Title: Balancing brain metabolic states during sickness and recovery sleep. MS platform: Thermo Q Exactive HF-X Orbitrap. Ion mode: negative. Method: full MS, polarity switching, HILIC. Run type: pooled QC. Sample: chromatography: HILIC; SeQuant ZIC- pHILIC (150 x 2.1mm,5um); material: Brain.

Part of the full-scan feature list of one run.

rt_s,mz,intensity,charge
82,722.5138,6.1e5,-
82,213.1859,5.8e5,-
82,742.5405,4.2e5,-
82,237.1860,3.3e5,-
83,347.2100,4.5e6,2
83,746.5140,2.0e6,1
83,790.5402,1.9e6,1
83,748.5301,9.7e5,1
83,764.5254,9.4e5,-
83,168.9892,4.8e5,-
83,91.9570,3.7e5,-
83,241.0720,3.6e5,-
83,313.2382,3.1e5,-
84,697.2918,3.4e6,1
84,171.1389,3.2e6,-
84,150.0090,1.5e6,-
84,711.4232,1.3e6,1
84,92.0215,8.6e5,-
84,74.9907,8.0e5,-
84,271.2277,6.2e5,-
84,77.2714,5.2e5,-
84,77.2721,4.1e5,-
84,253.1444,3.9e5,-
84,700.5294,3.5e5,-
84,518.2887,3.1e5,-
85,298.0464,2.0e6,-
85,312.0981,1.6e6,-
85,107.0362,1.0e6,-
85,371.0657,9.7e5,-
85,357.0137,4.6e5,-
85,110.0358,4.4e5,-
85,385.1180,3.9e5,-
85,243.0531,3.6e5,-
85,78.2705,3.4e5,-
85,256.1918,3.3e5,-
85,169.1233,3.2e5,-
85,227.0219,3.0e5,-
86,866.5565,1.4e6,1
86,255.2252,1.0e6,-
86,165.0450,8.7e5,-
